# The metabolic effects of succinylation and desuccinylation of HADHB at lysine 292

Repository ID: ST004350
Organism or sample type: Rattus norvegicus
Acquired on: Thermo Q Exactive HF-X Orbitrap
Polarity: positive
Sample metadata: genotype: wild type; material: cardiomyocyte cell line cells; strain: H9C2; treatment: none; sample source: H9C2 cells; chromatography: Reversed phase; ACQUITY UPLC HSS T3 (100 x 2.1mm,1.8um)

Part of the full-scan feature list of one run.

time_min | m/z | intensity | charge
7.40 | 380.337 | 1.5e6 | 1
7.40 | 489.317 | 7.5e5 | -
7.42 | 512.415 | 7.2e6 | 1
7.42 | 517.366 | 3.2e6 | 1
7.42 | 561.395 | 3.2e6 | 1
7.42 | 524.369 | 1.4e6 | 1
7.42 | 533.343 | 1.2e6 | 1
7.42 | 385.294 | 1.0e6 | -
7.43 | 424.362 | 8.4e6 | 1
7.43 | 407.337 | 1.7e6 | 1
7.43 | 341.265 | 1.3e6 | 1
7.43 | 613.362 | 1.1e6 | -
7.43 | 445.290 | 9.8e5 | 1
7.43 | 319.284 | 8.5e5 | -
7.44 | 431.392 | 8.5e5 | 1
7.45 | 284.332 | 8.0e5 | 1
7.48 | 777.567 | 5.1e6 | 1
7.48 | 83.061 | 1.7e6 | -
7.49 | 772.611 | 7.8e6 | 1
7.49 | 720.541 | 7.5e5 | -
7.50 | 124.087 | 4.9e6 | -
7.50 | 793.539 | 1.9e6 | 1
7.53 | 834.606 | 1.4e6 | 1
7.54 | 790.585 | 2.2e6 | 1
7.54 | 795.541 | 1.0e6 | -
7.54 | 811.516 | 8.2e5 | 1
7.56 | 746.563 | 4.6e6 | 1
7.56 | 702.534 | 4.4e6 | -
7.56 | 786.594 | 3.2e6 | -
7.56 | 751.515 | 1.8e6 | 1
7.56 | 723.465 | 1.3e6 | 1
7.56 | 767.493 | 1.2e6 | 1
7.57 | 658.509 | 3.0e6 | 1
7.57 | 663.461 | 1.3e6 | -
7.57 | 679.437 | 9.5e5 | 1
7.58 | 614.481 | 2.2e6 | 1
7.58 | 707.481 | 1.3e6 | -
7.58 | 575.413 | 1.2e6 | 1
7.58 | 619.440 | 8.5e5 | 1
7.59 | 526.430 | 3.5e6 | 1
